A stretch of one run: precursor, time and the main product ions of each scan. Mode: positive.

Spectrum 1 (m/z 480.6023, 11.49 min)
data <- data.frame(mz = c(226.948, 228.231, 239.272, 243.939, 256.261, 270.313, 326.909, 343.138, 394.350, 399.070, 478.525),
  intensity = c(742, 581, 661, 877, 999, 594, 513, 688, 661, 836, 540))

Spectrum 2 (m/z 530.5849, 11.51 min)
data <- data.frame(mz = c(129.148, 158.962, 164.164, 226.948, 275.196, 279.251, 285.113, 302.855, 387.258, 398.357, 430.902, 495.331, 496.812, 509.127, 527.363, 527.418, 528.483, 528.547),
  intensity = c(132, 271, 176, 999, 139, 157, 187, 143, 157, 274, 146, 146, 190, 168, 150, 179, 172, 523))

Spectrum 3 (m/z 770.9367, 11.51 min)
data <- data.frame(mz = c(158.964, 226.951, 227.953, 261.823, 289.102, 345.150, 362.925, 417.010, 430.912, 473.077, 474.078, 498.902, 529.140, 566.888, 634.874, 702.861, 767.494, 767.662),
  intensity = c(234, 999, 78, 71, 71, 113, 259, 220, 285, 242, 209, 422, 92, 379, 127, 113, 73, 84))

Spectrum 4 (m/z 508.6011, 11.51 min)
data <- data.frame(mz = c(108.075, 170.955, 226.949, 256.261, 257.266, 270.326, 284.293, 284.328, 285.304, 294.182, 298.308, 326.341, 371.170, 410.423, 439.144, 439.373, 506.515, 506.563),
  intensity = c(185, 163, 167, 999, 318, 231, 507, 163, 322, 182, 167, 163, 197, 182, 379, 167, 291, 719))

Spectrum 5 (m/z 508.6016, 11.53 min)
data <- data.frame(mz = c(156.179, 184.892, 226.957, 256.263, 257.264, 263.251, 266.284, 281.797, 284.290, 298.171, 336.008, 371.162, 373.232, 382.304, 439.206, 469.334, 470.340, 486.970),
  intensity = c(431, 345, 316, 999, 503, 331, 295, 367, 596, 295, 323, 748, 395, 295, 395, 395, 618, 352))

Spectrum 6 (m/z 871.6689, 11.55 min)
data <- data.frame(mz = c(158.963, 200.953, 226.952, 362.925, 430.911, 498.899, 533.256, 534.255, 547.472, 566.890, 592.270, 593.274, 594.274, 595.276, 634.871, 771.589, 867.562, 871.675),
  intensity = c(150, 116, 660, 115, 186, 265, 500, 127, 91, 281, 319, 999, 281, 91, 98, 131, 154, 181))

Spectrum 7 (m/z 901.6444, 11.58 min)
data <- data.frame(mz = c(226.951, 227.949, 362.926, 430.916, 489.410, 545.239, 566.883, 591.256, 625.258, 634.877, 702.859, 770.862, 839.498, 852.497, 883.547, 897.698, 898.712, 901.644),
  intensity = c(999, 154, 276, 408, 151, 151, 504, 149, 151, 302, 173, 190, 173, 144, 190, 216, 163, 175))

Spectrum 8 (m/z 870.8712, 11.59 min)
data <- data.frame(mz = c(121.013, 195.004, 226.950, 362.928, 430.914, 431.910, 461.251, 498.896, 502.994, 533.254, 534.262, 567.879, 592.264, 593.271, 593.770, 594.273, 595.280, 634.882),
  intensity = c(107, 91, 996, 164, 281, 93, 102, 167, 91, 525, 151, 232, 455, 999, 102, 414, 101, 91))

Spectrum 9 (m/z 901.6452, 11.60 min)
data <- data.frame(mz = c(158.963, 226.950, 430.914, 480.583, 498.947, 543.114, 591.261, 634.878, 702.862, 770.863, 823.509, 824.519, 851.495, 883.538, 884.543, 897.729, 898.576, 899.710),
  intensity = c(346, 999, 393, 167, 164, 179, 170, 306, 300, 260, 182, 164, 170, 393, 198, 217, 167, 182))

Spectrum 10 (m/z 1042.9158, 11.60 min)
data <- data.frame(mz = c(199.962, 226.951, 294.941, 362.926, 397.223, 430.914, 498.892, 531.515, 566.895, 634.874, 657.626, 702.854, 770.853, 771.844, 772.870, 838.833, 906.824, 974.808),
  intensity = c(105, 999, 165, 826, 105, 489, 133, 102, 183, 123, 119, 173, 382, 137, 102, 155, 199, 145))

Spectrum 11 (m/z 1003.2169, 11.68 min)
data <- data.frame(mz = c(119.147, 158.963, 216.915, 226.951, 294.941, 320.864, 363.931, 430.910, 466.526, 473.081, 494.171, 494.565, 494.927, 495.567, 496.574, 671.551, 792.307, 838.967),
  intensity = c(60, 106, 63, 352, 93, 61, 70, 88, 63, 82, 60, 999, 63, 252, 97, 64, 60, 61))

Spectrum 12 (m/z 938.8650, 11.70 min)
data <- data.frame(mz = c(158.963, 177.163, 226.949, 243.948, 282.893, 362.926, 363.952, 430.915, 498.896, 566.895, 582.498, 634.871, 702.864, 770.845, 824.352, 871.674, 872.820, 936.560),
  intensity = c(157, 116, 999, 102, 102, 331, 98, 255, 94, 104, 94, 241, 98, 217, 94, 125, 94, 108))

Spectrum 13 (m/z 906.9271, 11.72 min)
data <- data.frame(mz = c(158.964, 226.950, 362.927, 430.910, 457.310, 498.906, 537.229, 566.876, 567.944, 631.259, 634.877, 702.863, 770.848, 785.829, 826.548, 838.827, 903.644, 904.561),
  intensity = c(167, 999, 246, 277, 76, 86, 127, 118, 70, 81, 163, 170, 204, 69, 83, 100, 132, 114))

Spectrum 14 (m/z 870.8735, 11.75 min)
data <- data.frame(mz = c(158.963, 182.900, 190.938, 226.952, 287.912, 294.935, 362.925, 430.917, 533.252, 534.254, 559.379, 566.890, 592.264, 593.271, 594.275, 595.263, 702.863, 868.732),
  intensity = c(199, 133, 148, 891, 171, 320, 430, 204, 380, 229, 133, 367, 523, 999, 300, 161, 194, 138))

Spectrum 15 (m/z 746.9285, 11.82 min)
data <- data.frame(mz = c(200.950, 226.951, 238.220, 336.946, 354.896, 407.223, 447.914, 540.897, 651.867, 653.321, 678.598, 693.338, 695.364, 709.379, 710.384, 711.379, 744.618, 744.825),
  intensity = c(58, 122, 47, 55, 48, 52, 50, 73, 49, 55, 66, 51, 59, 999, 275, 90, 80, 73))

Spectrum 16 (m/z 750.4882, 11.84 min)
data <- data.frame(mz = c(226.951, 256.961, 294.936, 455.330, 475.374, 509.338, 509.580, 634.875, 693.345, 709.380, 710.380, 711.381, 712.379, 713.381, 746.838, 747.840, 748.599, 748.853),
  intensity = c(124, 39, 49, 40, 37, 39, 36, 57, 49, 999, 369, 457, 288, 46, 108, 95, 52, 49))

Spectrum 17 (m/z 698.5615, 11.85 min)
data <- data.frame(mz = c(156.986, 158.963, 226.915, 226.951, 289.152, 294.940, 295.962, 311.297, 312.300, 313.187, 362.923, 430.913, 487.036, 498.899, 566.885, 634.870, 636.842, 696.010),
  intensity = c(95, 407, 88, 999, 87, 135, 77, 75, 116, 78, 311, 616, 87, 174, 500, 191, 75, 87))

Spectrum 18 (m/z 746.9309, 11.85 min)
data <- data.frame(mz = c(200.955, 226.949, 242.927, 336.939, 388.860, 430.905, 466.522, 467.567, 472.909, 480.895, 494.567, 663.168, 702.855, 709.377, 710.387, 711.382, 712.394, 744.820),
  intensity = c(55, 124, 67, 63, 57, 61, 67, 58, 61, 55, 92, 64, 59, 999, 303, 188, 57, 140))

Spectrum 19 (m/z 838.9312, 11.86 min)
data <- data.frame(mz = c(133.089, 158.964, 209.130, 219.019, 226.951, 343.777, 362.922, 430.916, 431.265, 431.919, 494.574, 498.900, 566.883, 567.881, 608.852, 634.876, 702.863, 770.850),
  intensity = c(74, 153, 62, 74, 999, 64, 367, 319, 62, 77, 68, 208, 278, 79, 67, 169, 279, 74))

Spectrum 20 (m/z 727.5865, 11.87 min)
data <- data.frame(mz = c(61.045, 158.965, 216.923, 223.089, 226.953, 227.957, 362.924, 366.029, 373.048, 522.826, 566.424, 682.112, 685.435, 686.440, 687.468, 702.888, 725.039, 725.520),
  intensity = c(153, 265, 137, 144, 390, 181, 322, 150, 172, 162, 150, 153, 999, 290, 297, 147, 244, 150))

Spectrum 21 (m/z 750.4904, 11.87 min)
data <- data.frame(mz = c(158.962, 200.955, 226.952, 274.935, 327.002, 362.936, 430.907, 447.907, 454.842, 521.126, 693.357, 709.380, 710.382, 711.383, 712.382, 712.429, 746.841, 748.851),
  intensity = c(91, 60, 143, 65, 61, 94, 100, 102, 71, 56, 61, 999, 589, 454, 212, 132, 164, 99))

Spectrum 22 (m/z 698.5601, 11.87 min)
data <- data.frame(mz = c(158.963, 181.180, 181.936, 185.986, 216.921, 226.951, 227.951, 227.970, 294.937, 357.149, 362.924, 422.890, 423.499, 430.913, 498.895, 566.887, 634.883, 696.643),
  intensity = c(154, 102, 97, 95, 100, 999, 91, 146, 95, 112, 248, 114, 93, 772, 341, 427, 226, 173))

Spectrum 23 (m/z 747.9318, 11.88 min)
data <- data.frame(mz = c(158.962, 175.952, 200.950, 226.949, 282.820, 350.700, 352.102, 362.927, 451.467, 494.556, 636.626, 694.339, 709.382, 710.386, 711.379, 712.378, 745.427, 745.834),
  intensity = c(99, 67, 69, 142, 63, 62, 82, 80, 66, 67, 63, 80, 999, 376, 402, 113, 71, 121))

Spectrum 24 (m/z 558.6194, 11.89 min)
data <- data.frame(mz = c(134.944, 148.002, 158.962, 216.931, 218.925, 219.134, 226.951, 353.048, 355.134, 430.907, 462.386, 510.551, 511.549, 516.364, 518.433, 525.328, 540.518, 555.835),
  intensity = c(397, 387, 880, 473, 494, 483, 730, 440, 387, 451, 387, 999, 408, 419, 430, 440, 430, 687))

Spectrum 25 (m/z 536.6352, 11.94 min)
data <- data.frame(mz = c(140.143, 226.962, 254.287, 264.263, 265.733, 265.960, 282.315, 284.293, 285.303, 287.329, 330.850, 352.368, 359.134, 416.950, 453.792, 499.263, 506.783, 521.549),
  intensity = c(395, 467, 403, 379, 483, 371, 371, 999, 427, 354, 387, 363, 354, 354, 427, 354, 467, 387))

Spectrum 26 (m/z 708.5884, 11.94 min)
data <- data.frame(mz = c(147.122, 226.952, 345.157, 430.903, 439.199, 440.203, 495.265, 496.268, 497.269, 551.328, 552.331, 607.388, 663.456, 664.460, 665.452, 670.971, 705.468, 706.153),
  intensity = c(99, 182, 101, 132, 227, 128, 999, 306, 111, 899, 199, 328, 448, 359, 107, 109, 322, 109))

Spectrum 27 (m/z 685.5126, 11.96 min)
data <- data.frame(mz = c(685.436),
  intensity = c(999))

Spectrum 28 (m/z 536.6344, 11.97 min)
data <- data.frame(mz = c(113.141, 227.953, 266.281, 268.291, 269.247, 281.299, 284.293, 285.296, 299.908, 302.893, 332.911, 368.389, 470.316, 494.941, 504.808, 533.334, 534.337, 534.550),
  intensity = c(527, 435, 416, 491, 407, 509, 999, 407, 463, 481, 407, 435, 416, 416, 444, 426, 907, 565))

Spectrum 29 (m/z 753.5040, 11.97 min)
data <- data.frame(mz = c(109.106, 158.967, 226.953, 272.263, 358.240, 362.923, 430.902, 515.879, 566.901, 616.021, 634.920, 685.433, 686.436, 687.436, 709.388, 710.380, 711.379, 712.376),
  intensity = c(57, 77, 133, 57, 75, 58, 93, 59, 71, 59, 62, 999, 605, 63, 244, 156, 340, 189))

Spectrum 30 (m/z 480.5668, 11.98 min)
data <- data.frame(mz = c(102.090, 116.107, 158.153, 186.188, 228.233, 229.236, 254.280, 256.264, 257.264, 298.305, 312.327, 411.112, 426.943, 452.310, 464.467, 478.269, 478.482, 478.839),
  intensity = c(239, 180, 208, 176, 729, 157, 161, 999, 196, 188, 290, 196, 172, 157, 157, 192, 165, 161))

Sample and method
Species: Cyanobacteria
MS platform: maXis
Preparation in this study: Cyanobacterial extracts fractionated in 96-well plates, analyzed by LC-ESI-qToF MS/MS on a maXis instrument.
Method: LC-ESI-qToF MS/MS, maXis
Project: Cyanobacteria
